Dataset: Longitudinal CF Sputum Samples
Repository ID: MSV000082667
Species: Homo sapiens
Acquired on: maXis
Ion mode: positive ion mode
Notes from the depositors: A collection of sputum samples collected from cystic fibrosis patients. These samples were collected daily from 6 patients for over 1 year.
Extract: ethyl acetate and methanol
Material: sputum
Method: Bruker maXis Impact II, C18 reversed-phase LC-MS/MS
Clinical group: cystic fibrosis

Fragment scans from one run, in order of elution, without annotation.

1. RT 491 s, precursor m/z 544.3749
375.1715  100 / 319.1150  42 / 341.3215  19 / 263.0446  17 / 431.2431  17 / 283.2621  13 / 487.2997  12 / 390.3703  10 / 260.2319  9 / 98.9835  9 / 376.1726  9 / 278.1214  9 / 373.3612  9 / 372.3653  9

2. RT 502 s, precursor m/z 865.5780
605.5499  100 / 184.0727  82 / 603.5294  62 / 604.5399  46 / 606.5503  30 / 264.2667  28 / 520.5024  28 / 337.2850  15 / 602.5226  13 / 607.5577  12 / 523.5232  12 / 848.6577  9 / 722.6464  9 / 845.6107  8

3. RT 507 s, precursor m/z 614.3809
520.5075  100 / 264.2669  98 / 138.0554  89 / 168.0673  76 / 204.0878  59 / 265.2723  37 / 502.4969  36 / 366.1402  26 / 126.0534  23 / 252.2654  21 / 139.0567  21 / 186.0755  19 / 503.5007  17 / 256.2650  15

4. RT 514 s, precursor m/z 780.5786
184.0731  100 / 389.3036  16 / 361.2715  15 / 146.9809  12 / 597.4843  12 / 721.4759  10 / 387.2869  8 / 722.4850  6 / 337.2757  6 / 598.4871  5 / 723.4905  5 / 641.5849  4 / 185.0757  4 / 392.2887  4

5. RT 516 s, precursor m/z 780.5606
184.0731  100 / 361.2731  10 / 389.3052  10 / 780.5549  10 / 146.9817  8 / 721.4772  7 / 387.2902  6 / 597.4842  5 / 598.4932  5 / 337.2700  5 / 641.5812  3 / 390.3060  3 / 637.5608  3 / 362.2752  3

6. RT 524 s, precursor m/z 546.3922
374.3764  100 / 392.3900  75 / 375.3827  31 / 472.3536  23 / 546.3912  19 / 184.0716  16 / 149.1317  14 / 376.3788  13 / 178.0659  13 / 393.3872  10 / 99.0779  9 / 264.2619  9 / 466.0998  9 / 123.1203  9

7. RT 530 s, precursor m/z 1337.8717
366.1384  100 / 367.1446  15 / 528.1871  13 / 784.5784  7 / 204.0872  6 / 789.6204  6 / 788.6125  6 / 368.1471  5 / 168.0682  4 / 184.0721  4 / 811.6205  4 / 590.4592  4 / 810.6000  4 / 369.1539  4

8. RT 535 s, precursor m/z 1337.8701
366.1393  100 / 367.1403  17 / 528.1920  15 / 788.6218  11 / 746.6012  10 / 138.0566  10 / 811.5791  9 / 954.7291  8 / 368.1396  8 / 784.5848  7 / 758.5673  7 / 630.6241  7 / 792.5912  6 / 789.6133  6

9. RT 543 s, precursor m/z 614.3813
264.2675  100 / 138.0541  89 / 520.5071  61 / 168.0654  51 / 204.0860  47 / 612.4830  30 / 186.0755  28 / 366.1358  25 / 521.5077  25 / 502.5001  24 / 265.2695  20 / 282.2775  15 / 169.0702  12 / 144.0672  12

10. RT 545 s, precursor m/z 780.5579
184.0728  100 / 780.5502  19 / 721.4761  13 / 389.3032  13 / 146.9813  12 / 597.4849  11 / 361.2726  9 / 722.4804  5 / 598.4871  5 / 575.5013  4 / 387.2881  4 / 390.3076  3 / 639.5692  3 / 641.5836  3

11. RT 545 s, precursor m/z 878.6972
184.0728  100 / 878.6943  21 / 876.6816  13 / 817.6044  6 / 185.0762  5 / 819.6183  4 / 146.9821  4 / 818.6055  3 / 693.6108  2 / 874.6562  1 / 86.0989  1 / 820.6411  1 / 671.6374  1 / 673.6467  1

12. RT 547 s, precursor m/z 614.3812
264.2676  100 / 138.0559  85 / 520.5066  75 / 204.0879  59 / 168.0634  53 / 186.0765  28 / 557.3926  19 / 366.1369  19 / 265.2676  14 / 502.4997  14 / 521.5201  13 / 368.3476  13 / 139.0579  8 / 503.5038  8

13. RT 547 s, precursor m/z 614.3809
264.2677  100 / 138.0549  62 / 520.5087  50 / 204.0868  44 / 168.0648  42 / 186.0765  32 / 502.4955  25 / 366.1404  23 / 521.5126  18 / 265.2718  17 / 282.2775  11 / 139.0568  10 / 169.0673  7 / 557.3880  7

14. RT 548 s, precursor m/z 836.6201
184.0729  100 / 185.0757  11 / 836.6096  11 / 361.2736  5 / 776.5900  3 / 834.5857  3 / 146.9817  3 / 653.5389  3 / 655.5620  3 / 652.5945  2 / 695.6366  2 / 777.5949  2 / 653.5975  2 / 777.5247  2

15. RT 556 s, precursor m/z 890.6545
184.0721  100 / 264.2664  83 / 548.5429  80 / 549.5425  55 / 627.5381  51 / 628.5349  49 / 629.5530  27 / 341.3053  26 / 630.5474  24 / 265.2776  22 / 631.5534  17 / 632.5714  15 / 530.5284  14 / 631.5944  12

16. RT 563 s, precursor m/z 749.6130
184.0729  100 / 605.5475  11 / 185.0758  10 / 606.5525  7 / 361.2724  7 / 746.6031  4 / 389.3020  3 / 747.6049  3 / 186.0792  3 / 607.5556  2 / 392.2917  1 / 611.5366  1 / 362.2767  1

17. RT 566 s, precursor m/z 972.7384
630.6182  100 / 264.2670  63 / 632.6262  37 / 631.6083  30 / 954.7161  22 / 612.6083  13 / 282.2827  12 / 956.7295  11 / 633.6300  11 / 614.6087  6 / 853.4052  6 / 811.6092  6 / 613.6116  6 / 957.7419  5

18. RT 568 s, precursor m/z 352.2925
184.0733  100 / 264.2686  62 / 124.9997  19 / 265.2726  17 / 256.2632  5 / 185.0745  4 / 86.1086  3 / 86.0959  3 / 114.0401  3 / 257.2712  2 / 91.0489  2 / 96.0807  2 / 123.1138  2 / 194.1897  2

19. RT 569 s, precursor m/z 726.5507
339.2867  100 / 542.4899  81 / 337.2736  76 / 666.4825  71 / 184.0725  43 / 543.4940  37 / 667.4862  29 / 726.5557  20 / 146.9824  19 / 361.2719  18 / 392.2911  17 / 338.2756  16 / 585.5178  14 / 363.2880  13

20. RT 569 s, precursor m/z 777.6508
184.0734  100 / 389.3055  12 / 185.0754  11 / 361.2733  10 / 387.2902  7 / 774.6292  5 / 385.2717  3 / 362.2783  3 / 721.4833  3 / 775.6363  3 / 392.2907  3 / 186.0771  2 / 597.4846  2 / 777.6547  2

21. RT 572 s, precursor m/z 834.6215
184.0737  100 / 361.2744  14 / 185.0765  12 / 832.5848  4 / 830.6973  4 / 831.6961  3 / 146.9811  3 / 387.2872  3 / 652.5977  3 / 776.5916  3 / 203.1799  3 / 362.2793  3 / 389.3032  3 / 472.3551  2

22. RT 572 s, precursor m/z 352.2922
184.0732  100 / 264.2688  61 / 265.2728  15 / 124.9989  10 / 86.0970  7 / 256.2630  4 / 185.0738  3 / 266.2812  2 / 91.0577  2 / 166.0540  1 / 184.1155  1

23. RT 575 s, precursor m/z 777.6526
184.0732  100 / 389.3039  10 / 185.0759  10 / 361.2728  9 / 387.2886  7 / 774.6319  3 / 392.2926  2 / 390.3090  2 / 597.4865  2 / 385.2727  2 / 775.6284  2 / 146.9813  2 / 639.5749  2 / 362.2739  2

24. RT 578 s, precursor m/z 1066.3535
703.5699  100 / 704.5716  46 / 725.5528  45 / 184.0729  37 / 726.5648  18 / 727.5510  7 / 766.5804  6 / 762.5917  6 / 697.5391  6 / 703.7081  6 / 760.5706  5 / 540.5297  5 / 804.5566  5 / 666.5171  4

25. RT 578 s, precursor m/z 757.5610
184.0727  100 / 757.5561  4 / 185.0759  3 / 615.5699  2 / 339.2877  2 / 613.5508  2 / 337.2722  1

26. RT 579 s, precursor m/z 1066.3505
703.5731  100 / 704.5771  67 / 725.5566  66 / 726.5609  31 / 184.0742  22 / 782.5546  12 / 760.5748  11 / 366.1401  10 / 703.6760  8 / 808.5790  8 / 809.5834  8 / 756.5284  7 / 809.6506  7 / 730.5228  6

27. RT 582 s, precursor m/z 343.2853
184.0728  100 / 264.2696  58 / 124.9992  14 / 265.2793  12 / 185.0770  7 / 86.0980  7 / 236.2428  4 / 96.0850  4 / 97.0648  3 / 194.1858  3 / 183.1153  3 / 256.2661  3 / 324.2673  3 / 95.0869  3

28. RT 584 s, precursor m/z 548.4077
376.3904  100 / 394.4019  31 / 377.3899  21 / 155.0103  9 / 378.4050  8 / 113.0560  8 / 548.4099  8 / 375.9867  7 / 264.2718  7 / 142.0253  7 / 396.4154  7 / 546.4214  7 / 530.3962  6 / 137.1297  6

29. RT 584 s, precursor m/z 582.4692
368.3500  100 / 311.2919  58 / 582.4642  23 / 369.3503  18 / 123.1162  17 / 102.0889  14 / 312.2927  9 / 395.3600  7 / 318.3009  6 / 117.0489  6 / 369.3887  6 / 120.0883  5 / 160.1101  5 / 149.1327  5

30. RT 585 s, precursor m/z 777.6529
184.0729  100 / 361.2723  13 / 389.3042  13 / 185.0767  11 / 387.2893  6 / 392.2896  5 / 390.3084  4 / 186.0770  3 / 362.2736  3 / 637.5528  3 / 777.6542  2 / 385.2713  2 / 420.3215  2 / 775.6307  2

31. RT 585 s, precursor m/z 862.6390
184.0722  100 / 520.5083  27 / 387.2898  16 / 264.2634  10 / 186.0829  9 / 605.5429  8 / 858.7297  7 / 522.5166  7 / 389.3038  7 / 721.6512  6 / 859.7289  6 / 844.6089  6 / 502.4888  6 / 720.6262  6

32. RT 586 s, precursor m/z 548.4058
376.3943  100 / 394.4070  46 / 377.3997  26 / 378.4082  18 / 474.3606  15 / 548.4084  10 / 379.4146  8 / 530.4008  8 / 264.2691  6 / 132.1002  6 / 189.1820  6 / 165.0531  5 / 280.2631  5 / 184.0698  5

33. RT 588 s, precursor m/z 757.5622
184.0726  100 / 185.0751  4 / 757.5542  4 / 339.2877  3 / 615.5648  2 / 337.2713  2 / 613.5503  1 / 363.2821  1 / 340.2914  1

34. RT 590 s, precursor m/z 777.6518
184.0726  100 / 361.2712  16 / 389.3034  13 / 185.0766  12 / 387.2884  7 / 392.2920  5 / 774.6365  4 / 362.2722  3 / 775.6307  3 / 639.5659  2 / 186.0770  2 / 385.2704  2 / 773.6199  2 / 599.5003  2

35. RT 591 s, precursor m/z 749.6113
184.0725  100 / 605.5490  19 / 361.2725  15 / 185.0750  11 / 606.5518  11 / 389.3033  6 / 746.6016  5 / 747.6083  4 / 611.5398  4 / 607.5543  3 / 392.2889  3 / 362.2730  3 / 186.0775  2 / 307.2993  2

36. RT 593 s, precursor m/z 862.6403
184.0723  100 / 185.0760  22 / 520.5063  10 / 502.4943  10 / 859.5963  9 / 264.2661  8 / 265.2667  7 / 860.6080  7 / 146.9813  6 / 858.6219  6 / 858.7200  6 / 844.6196  6 / 604.5286  5 / 605.5338  5

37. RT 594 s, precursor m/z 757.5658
184.0729  100 / 185.0763  5 / 757.5544  3 / 339.2899  3 / 613.5485  2 / 363.2895  1 / 615.5652  1 / 337.2738  1 / 420.3216  1 / 392.2968  1

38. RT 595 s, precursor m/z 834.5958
184.0728  100 / 492.4728  19 / 361.2724  16 / 264.2672  15 / 185.0762  9 / 493.4800  8 / 830.6984  6 / 832.5894  6 / 236.2365  6 / 146.9825  4 / 831.7027  4 / 265.2693  4 / 816.5865  3 / 474.4647  3

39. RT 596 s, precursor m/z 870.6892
184.0733  100 / 185.0758  11 / 815.5859  6 / 870.6994  5 / 146.9800  4 / 867.7097  4 / 813.5742  3 / 668.4879  3 / 812.5883  3 / 337.2724  2 / 205.1933  2 / 812.5460  2 / 312.2733  2 / 868.7014  2

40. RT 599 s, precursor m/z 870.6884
184.0733  100 / 870.6902  16 / 185.0745  6 / 813.5765  5 / 815.6025  5 / 551.3284  4 / 185.1365  3 / 811.5649  3 / 390.3162  3 / 814.5566  3 / 484.1533  3 / 251.1779  3 / 395.2957  3 / 146.9810  3

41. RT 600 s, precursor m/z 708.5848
184.0730  100 / 185.0761  29 / 186.0772  12 / 124.9992  1 / 705.5748  1

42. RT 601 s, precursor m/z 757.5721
184.0730  100 / 339.2875  4 / 185.0765  3 / 337.2719  3 / 363.2861  2 / 615.5700  2 / 362.2797  2 / 613.5512  2 / 361.2735  1 / 614.5602  1 / 364.2890  1 / 365.3028  1 / 697.4736  1 / 754.5643  1

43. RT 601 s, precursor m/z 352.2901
184.0728  100 / 264.2681  75 / 265.2708  17 / 125.0006  12 / 185.0756  6 / 256.2630  6 / 86.0956  3 / 186.0777  2 / 108.0821  2 / 195.0977  2 / 98.9815  2 / 95.0731  1 / 266.2691  1 / 104.1087  1

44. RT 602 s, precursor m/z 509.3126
509.3130  100 / 252.2668  26 / 256.2607  10 / 125.0201  9 / 124.0907  9 / 195.0966  9 / 169.1207  9 / 163.1512  8 / 507.3260  8 / 433.3832  8 / 133.9978  7 / 182.0702  7 / 283.2628  7 / 308.1575  6

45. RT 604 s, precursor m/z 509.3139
509.3107  100 / 139.1110  9 / 226.1513  9 / 507.2567  8 / 506.3663  8 / 209.0784  7 / 208.1853  6 / 252.2722  6 / 401.2430  6 / 253.2728  6 / 379.2441  6 / 375.2097  5 / 235.0946  5 / 427.3544  5

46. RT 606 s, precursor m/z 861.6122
184.0726  100 / 518.4939  21 / 185.0734  13 / 262.2512  9 / 858.7255  9 / 857.7143  9 / 519.4951  7 / 520.5059  7 / 186.0770  5 / 387.2861  5 / 500.4890  5 / 842.5982  4 / 502.4891  4 / 858.6012  4

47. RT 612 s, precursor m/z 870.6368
184.0725  100 / 813.5756  10 / 815.5870  9 / 811.5704  7 / 109.1002  5 / 690.5767  5 / 686.6510  5 / 689.5733  4 / 814.5774  4 / 666.5547  3 / 661.6363  3 / 209.0783  3 / 867.6903  3 / 253.2891  3

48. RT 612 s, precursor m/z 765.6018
184.0732  100 / 762.6006  31 / 763.6007  23 / 761.5891  15 / 185.0775  11 / 627.5400  4 / 186.0755  3 / 725.5557  2 / 184.1150  1 / 707.4934  1

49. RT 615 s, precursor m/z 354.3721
184.0714  100 / 264.2684  67 / 284.2952  59 / 124.9992  55 / 354.3732  46 / 98.9824  21 / 285.2983  13 / 265.2649  10 / 86.0967  9 / 186.0770  6 / 102.0895  6 / 109.0993  6 / 185.0779  5 / 104.1085  5

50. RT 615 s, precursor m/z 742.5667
184.0725  100 / 605.5471  12 / 603.5318  10 / 185.0756  4 / 604.5330  3 / 742.5718  2 / 601.5234  1 / 683.5013  1 / 681.4762  1 / 146.9835  1

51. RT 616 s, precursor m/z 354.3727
184.0735  100 / 354.3720  51 / 264.2692  50 / 284.2950  41 / 124.9986  39 / 285.2956  11 / 98.9840  11 / 86.0967  10 / 265.2710  9 / 185.0777  5 / 102.0941  5 / 95.0803  4 / 184.1198  3 / 173.0949  3

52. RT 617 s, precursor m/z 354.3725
184.0723  100 / 264.2678  53 / 124.9990  39 / 86.0968  12 / 98.9835  12 / 284.2966  12 / 265.2668  11 / 185.0764  11 / 285.2961  5 / 166.0610  5 / 256.2617  4 / 82.0644  4 / 87.1023  3 / 178.1582  3

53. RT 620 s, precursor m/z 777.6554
184.0734  100 / 389.3050  13 / 361.2721  12 / 185.0760  10 / 387.2876  5 / 390.3091  5 / 777.6559  4 / 774.6304  4 / 362.2771  3 / 388.2910  3 / 773.6219  3 / 639.5721  2 / 164.0096  2 / 186.0766  2

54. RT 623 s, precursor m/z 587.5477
587.5441  100 / 283.0565  6 / 381.1970  6 / 529.3664  5 / 240.0983  5 / 284.2388  5 / 180.0710  4 / 236.1373  4 / 327.1827  4 / 323.1420  4 / 116.0769  4 / 295.1501  4 / 417.3730  4 / 505.3362  4

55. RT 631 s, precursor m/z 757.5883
184.0735  100 / 339.2889  5 / 185.0766  4 / 337.2726  4 / 613.5540  4 / 615.5679  3 / 362.2743  3 / 363.2872  2 / 725.5544  2 / 340.2937  2 / 614.5583  2 / 392.2929  1 / 361.2700  1 / 754.5583  1

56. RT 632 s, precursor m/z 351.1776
184.0731  100 / 264.2680  62 / 124.9993  52 / 265.2706  17 / 98.9841  13 / 104.1065  8 / 185.0753  7 / 291.1631  7 / 166.0659  6 / 205.0828  5 / 291.2239  5 / 186.0755  5 / 268.1246  5 / 254.1125  4

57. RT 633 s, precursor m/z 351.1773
184.0727  100 / 264.2691  57 / 125.0009  43 / 265.2693  21 / 98.9863  7 / 185.0757  7 / 180.1678  7 / 293.1419  6 / 123.9878  6 / 86.1104  6 / 165.0550  6 / 79.0279  5 / 93.0734  5 / 331.1777  5

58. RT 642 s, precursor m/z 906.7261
184.0728  100 / 906.7288  11 / 904.7177  10 / 184.1068  9 / 185.0753  6 / 902.6848  5 / 844.6240  4 / 123.0413  3 / 903.6890  3 / 562.5421  3 / 843.6193  3 / 726.5556  3 / 239.1592  3 / 85.1136  2

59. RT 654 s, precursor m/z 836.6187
184.0743  100 / 836.6084  24 / 361.2719  18 / 834.5999  16 / 651.5243  16 / 776.5825  9 / 653.5474  9 / 185.0734  8 / 355.0771  8 / 775.5110  7 / 146.9854  7 / 474.3710  6 / 655.5622  5 / 652.5376  5

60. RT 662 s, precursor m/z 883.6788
453.3333  100 / 454.3371  37 / 187.0363  23 / 184.0725  21 / 455.3379  5 / 188.0410  3 / 185.0763  2 / 205.0481  2 / 883.6738  1 / 881.7255  1 / 297.1318  1 / 431.3607  1 / 451.2559  1 / 879.7041  1

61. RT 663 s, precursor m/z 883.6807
453.3345  100 / 184.0732  36 / 454.3376  35 / 187.0364  23 / 455.3312  4 / 185.0769  3 / 880.7104  3 / 188.0405  3 / 879.6934  3 / 453.2152  2 / 881.7162  2 / 453.4099  2 / 86.1002  1 / 451.2525  1

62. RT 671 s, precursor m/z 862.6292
520.5073  100 / 264.2680  87 / 184.0722  36 / 521.5118  23 / 502.4961  21 / 265.2706  18 / 844.6066  13 / 860.6045  12 / 389.3092  11 / 859.5972  11 / 282.2738  10 / 845.6130  10 / 862.6198  10 / 522.5158  10

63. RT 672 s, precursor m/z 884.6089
884.6070  100 / 184.0747  65 / 882.7294  8 / 283.0137  4 / 880.7037  4 / 185.0772  4 / 825.6035  3 / 223.1003  3 / 405.3357  3 / 817.5980  3 / 881.7222  3 / 469.5176  3 / 539.5478  3 / 313.1463  3

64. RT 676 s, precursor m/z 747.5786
184.0724  100 / 605.5504  19 / 185.0766  12 / 606.5533  11 / 603.5356  6 / 361.2712  5 / 604.5353  4 / 745.5834  2 / 609.5225  2 / 744.5898  2 / 164.0063  2 / 704.4659  2 / 744.5480  2 / 339.2804  2

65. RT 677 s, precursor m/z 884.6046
884.6047  100 / 184.0734  36 / 185.0782  4 / 86.0937  2 / 99.0450  2 / 881.7442  2 / 881.7025  2 / 855.9641  1 / 882.7301  1 / 283.0186  1 / 339.1594  1 / 818.5808  1 / 816.5942  1 / 373.0719  1

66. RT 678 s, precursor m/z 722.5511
184.0725  100 / 722.5524  89 / 542.4879  38 / 666.4789  33 / 361.2721  12 / 185.0768  10 / 720.5833  8 / 543.4916  7 / 667.4873  6 / 279.2701  5 / 337.2712  5 / 364.2620  5 / 164.0064  4 / 362.2760  4

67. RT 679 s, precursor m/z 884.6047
884.6063  100 / 184.0728  29 / 881.7067  3 / 185.0746  2 / 882.7313  2 / 821.6263  1 / 827.5820  1 / 95.0858  1 / 373.1732  1 / 321.1316  1 / 469.2018  1 / 193.0968  1 / 882.8568  1 / 882.6039  1

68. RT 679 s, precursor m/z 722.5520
184.0725  100 / 722.5500  76 / 542.4879  22 / 666.4800  21 / 667.4809  9 / 361.2692  6 / 146.9814  6 / 720.5905  5 / 185.0782  4 / 720.5565  4 / 337.2736  3 / 543.4919  3 / 279.2636  3 / 579.4974  3

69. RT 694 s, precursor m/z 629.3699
629.3699  100 / 266.2793  14 / 267.1076  12 / 423.2360  10 / 264.2695  8 / 343.1772  8 / 497.2287  8 / 137.0956  7 / 195.1731  7 / 553.3448  7 / 523.2894  7 / 570.4995  6 / 269.0805  6 / 195.1031  6

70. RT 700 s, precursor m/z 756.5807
184.0733  100 / 712.3812  43 / 361.2717  12 / 711.3792  10 / 713.3881  8 / 362.2805  7 / 339.2914  7 / 613.5501  6 / 389.2993  5 / 124.9996  5 / 340.2961  5 / 612.5358  4 / 337.2738  4 / 392.2929  4

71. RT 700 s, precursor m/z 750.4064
709.3783  100 / 711.3769  48 / 710.3824  45 / 184.0731  27 / 361.2717  21 / 712.3853  14 / 362.2766  6 / 611.5410  4 / 709.5071  4 / 389.3040  3 / 392.2897  3 / 713.3895  3 / 307.2997  3 / 605.5491  2

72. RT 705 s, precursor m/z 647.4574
647.4620  100 / 347.1740  23 / 264.2635  22 / 441.2892  17 / 282.2763  13 / 291.1167  10 / 377.2787  9 / 137.0580  8 / 591.3879  7 / 255.1226  6 / 273.1813  6 / 252.2746  6 / 151.1133  6 / 185.0899  5

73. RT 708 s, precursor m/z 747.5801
184.0725  100 / 605.5455  40 / 709.3739  23 / 361.2713  18 / 606.5512  13 / 603.5372  9 / 710.3765  8 / 604.5406  7 / 185.0749  5 / 607.5565  5 / 265.2476  4 / 390.2775  4 / 711.3795  4 / 703.4647  3

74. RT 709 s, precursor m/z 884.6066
884.6042  100 / 184.0762  10 / 283.0149  4 / 185.0769  4 / 882.2206  3 / 197.0458  3 / 818.5790  3 / 881.7009  3 / 659.3611  3 / 295.2429  2 / 882.6174  2 / 811.6150  2

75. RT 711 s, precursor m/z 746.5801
184.0732  100 / 605.5544  51 / 604.5388  11 / 606.5656  10 / 268.2740  8 / 186.0765  8 / 707.5065  7 / 703.4634  6 / 465.2271  6 / 185.0748  6 / 705.4912  6 / 147.1154  6 / 184.0360  5 / 339.2885  5

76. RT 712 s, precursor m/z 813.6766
184.0726  100 / 207.9968  15 / 185.0781  15 / 264.2672  9 / 391.3898  7 / 810.5800  5 / 813.6743  5 / 184.1389  5 / 164.1517  4 / 633.6220  4 / 627.5342  4 / 604.5408  4 / 757.5562  4

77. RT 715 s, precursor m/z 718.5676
184.0736  100 / 577.5222  16 / 578.5209  12 / 339.2820  6 / 337.2653  5 / 81.0707  4 / 378.2672  3 / 185.0777  3 / 313.2859  3 / 135.1091  3 / 418.1610  3 / 579.5252  3 / 113.1335  3 / 265.2495  3

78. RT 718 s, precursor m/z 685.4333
685.4398  100 / 683.5858  5 / 425.2165  5 / 237.1169  5 / 255.0814  4 / 192.1497  4 / 610.3936  4 / 683.6240  4 / 209.0775  3 / 138.0634  3 / 367.1696  3 / 667.5923  3 / 121.0648  3 / 389.2315  3

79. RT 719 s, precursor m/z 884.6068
884.6078  100 / 184.0725  54 / 185.0762  8 / 186.0781  6 / 882.7292  5 / 197.0736  4 / 283.0063  3 / 880.7006  3 / 759.5339  3 / 123.0817  2 / 265.1512  2 / 830.5665  2 / 881.7927  2 / 197.1216  2

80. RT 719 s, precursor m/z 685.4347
685.4373  100 / 123.0401  4 / 683.5381  4 / 211.0999  3 / 164.0823  3 / 331.3010  3 / 296.1491  3 / 209.0789  3 / 321.1659  3 / 411.1850  3 / 545.3214  3 / 367.1731  3 / 120.9688  3 / 168.0329  3

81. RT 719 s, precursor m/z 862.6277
520.5085  100 / 264.2698  63 / 521.5110  21 / 502.4950  20 / 845.6190  19 / 282.2740  15 / 503.5075  15 / 184.0719  15 / 265.2693  14 / 860.6147  13 / 844.6241  13 / 207.9970  12 / 490.5050  11 / 427.2284  11

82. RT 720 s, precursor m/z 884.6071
884.6093  100 / 184.0748  37 / 283.0201  7 / 882.7244  6 / 881.7266  6 / 525.2264  4 / 880.7185  4 / 185.0680  4 / 818.5954  4 / 367.2195  3 / 384.2153  3 / 166.0715  3 / 136.0736  3 / 194.1003  3

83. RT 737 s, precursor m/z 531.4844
531.4859  100 / 221.1129  9 / 262.1866  8 / 235.2020  8 / 356.1672  7 / 97.1024  7 / 349.2307  7 / 191.0994  7 / 119.0809  6 / 121.0633  6 / 282.1082  6 / 529.3794  5 / 191.0668  5 / 529.3088  5

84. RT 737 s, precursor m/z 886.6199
886.6274  100 / 884.6071  81 / 184.0727  22 / 146.9776  12 / 185.0736  9 / 454.2088  7 / 829.6554  7 / 883.6352  6 / 123.0415  6 / 818.6301  6 / 186.0775  5 / 584.4853  5 / 283.0197  5 / 655.4591  5

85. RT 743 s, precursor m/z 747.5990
184.0735  100 / 605.5501  23 / 606.5539  12 / 361.2729  12 / 164.0103  8 / 703.4702  8 / 185.0736  8 / 603.5295  7 / 605.4900  7 / 463.2148  5 / 308.2939  5 / 705.4807  5 / 744.6066  4 / 604.5439  4

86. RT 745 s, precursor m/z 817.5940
184.0736  100 / 759.5234  12 / 146.9819  10 / 817.5864  9 / 757.5145  9 / 633.5314  4 / 761.5201  4 / 760.5204  3 / 758.4987  3 / 762.5521  3 / 185.0709  3 / 815.6177  3 / 637.5441  3 / 86.0976  3

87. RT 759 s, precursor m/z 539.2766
264.2656  100 / 265.2713  27 / 282.2795  22 / 252.2662  16 / 283.2822  12 / 281.2913  9 / 123.0399  9 / 223.0975  9 / 295.1161  7 / 335.1900  6 / 256.2568  5 / 179.0996  5 / 183.0623  5 / 224.0986  5

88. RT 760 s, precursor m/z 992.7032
992.7036  100 / 353.1888  6 / 500.3999  6 / 764.5669  6 / 444.1824  5 / 113.0587  5 / 730.5737  5 / 545.2242  5 / 794.5817  5 / 725.5547  5 / 731.5514  5 / 469.3483  4 / 703.4043  4 / 806.6406  4

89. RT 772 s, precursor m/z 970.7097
628.5993  100 / 967.6914  44 / 264.2712  43 / 629.6103  35 / 952.6997  31 / 630.6161  29 / 966.6677  24 / 610.5961  21 / 953.6942  16 / 968.6758  15 / 282.2835  12 / 954.7076  12 / 99.0451  10 / 262.2558  9

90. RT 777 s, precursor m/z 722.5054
184.0730  100 / 542.4901  85 / 666.4805  57 / 361.2702  29 / 667.4832  23 / 543.4836  18 / 164.0093  14 / 175.1470  9 / 86.0955  9 / 185.0768  8 / 679.4785  8 / 722.5015  7 / 720.5942  7 / 123.0738  7

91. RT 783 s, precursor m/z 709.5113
607.3879  100 / 551.3265  69 / 663.4515  67 / 495.2623  39 / 184.0741  31 / 608.3963  25 / 552.3265  24 / 664.4539  20 / 609.3992  18 / 496.2642  14 / 439.2023  9 / 554.3439  6 / 665.4648  6 / 640.4949  5
